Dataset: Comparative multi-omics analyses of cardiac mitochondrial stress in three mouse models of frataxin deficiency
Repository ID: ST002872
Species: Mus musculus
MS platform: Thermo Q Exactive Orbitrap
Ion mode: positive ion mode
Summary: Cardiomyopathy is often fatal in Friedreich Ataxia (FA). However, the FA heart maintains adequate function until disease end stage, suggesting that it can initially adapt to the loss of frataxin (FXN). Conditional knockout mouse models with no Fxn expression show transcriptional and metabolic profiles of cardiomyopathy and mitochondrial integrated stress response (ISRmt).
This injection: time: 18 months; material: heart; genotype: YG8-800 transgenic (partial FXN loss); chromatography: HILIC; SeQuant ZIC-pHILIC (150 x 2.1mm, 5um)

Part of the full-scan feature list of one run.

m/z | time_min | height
164.143 | 6.97 | 6.8e4
208.057 | 6.97 | 6.6e4
308.108 | 6.97 | 3.8e4
400.080 | 6.97 | 3.5e4
85.030 | 6.97 | 2.6e4
277.100 | 6.99 | 2.5e5
100.111 | 6.99 | 1.8e5
258.069 | 6.99 | 8.9e4
327.140 | 6.99 | 4.2e4
176.066 | 7.01 | 3.7e5
173.128 | 7.01 | 2.8e5
167.031 | 7.01 | 2.0e5
184.064 | 7.01 | 1.6e5
179.005 | 7.01 | 1.4e5
133.133 | 7.01 | 2.5e4
255.118 | 7.03 | 2.2e5
318.077 | 7.03 | 1.3e5
236.074 | 7.03 | 9.0e4
204.834 | 7.03 | 8.8e4
210.043 | 7.03 | 6.5e4
158.096 | 7.05 | 3.1e5
216.142 | 7.07 | 1.1e5
224.088 | 7.07 | 4.2e4
133.099 | 7.07 | 4.1e4
130.086 | 7.09 | 2.3e5
204.030 | 7.09 | 6.3e4
226.012 | 7.09 | 5.6e4
222.004 | 7.09 | 5.3e4
144.138 | 7.09 | 3.2e4
329.006 | 7.11 | 7.8e4
192.102 | 7.11 | 6.6e4
159.100 | 7.11 | 4.1e4
118.076 | 7.11 | 4.0e4
186.185 | 7.11 | 3.9e4
186.112 | 7.11 | 3.7e4
172.114 | 7.11 | 3.1e4
136.076 | 7.13 | 4.2e5
152.107 | 7.13 | 2.6e5
209.092 | 7.13 | 7.8e4
177.136 | 7.13 | 5.6e4
228.232 | 7.13 | 4.7e4
181.094 | 7.13 | 2.6e4
461.082 | 7.13 | 2.5e4
136.062 | 7.16 | 3.5e5
156.042 | 7.16 | 2.5e5
235.165 | 7.16 | 1.5e5
159.157 | 7.16 | 7.8e4
439.101 | 7.16 | 7.3e4
346.233 | 7.16 | 5.9e4
316.067 | 7.16 | 3.7e4
759.220 | 7.16 | 3.5e4
200.023 | 7.16 | 3.0e4
118.398 | 7.16 | 2.4e4
113.060 | 7.16 | 2.3e4
102.128 | 7.16 | 2.2e4
88.112 | 7.18 | 4.3e4
181.014 | 7.18 | 4.1e4
124.076 | 7.18 | 4.1e4
288.191 | 7.18 | 3.6e4
200.997 | 7.18 | 3.4e4
279.093 | 7.18 | 3.2e4
408.148 | 7.20 | 1.7e5
346.072 | 7.20 | 4.3e4
172.169 | 7.20 | 3.5e4
406.093 | 7.20 | 2.6e4
343.197 | 7.20 | 2.5e4
313.051 | 7.22 | 1.4e5
324.090 | 7.22 | 1.1e5
138.043 | 7.22 | 7.1e4
280.055 | 7.22 | 6.1e4
118.097 | 7.22 | 4.3e4
433.081 | 7.22 | 3.0e4
153.110 | 7.22 | 2.7e4
243.133 | 7.22 | 2.4e4
202.107 | 7.24 | 2.5e5
184.097 | 7.24 | 1.4e5
283.114 | 7.24 | 1.2e5
505.174 | 7.24 | 9.4e4
532.163 | 7.24 | 6.6e4
132.077 | 7.24 | 5.9e4
537.168 | 7.24 | 5.9e4
475.170 | 7.24 | 5.4e4
304.074 | 7.24 | 5.0e4
221.092 | 7.24 | 4.8e4
359.178 | 7.24 | 4.8e4
461.196 | 7.24 | 4.6e4
346.084 | 7.24 | 4.5e4
178.072 | 7.24 | 4.0e4
392.104 | 7.24 | 3.7e4
483.177 | 7.24 | 3.7e4
299.091 | 7.24 | 3.3e4
376.047 | 7.24 | 3.3e4
268.103 | 7.24 | 3.1e4
207.081 | 7.24 | 3.1e4
373.321 | 7.24 | 2.7e4
196.097 | 7.24 | 2.7e4
195.088 | 7.24 | 2.7e4
146.060 | 7.24 | 2.6e4
354.077 | 7.24 | 2.3e4
559.150 | 7.26 | 2.5e5
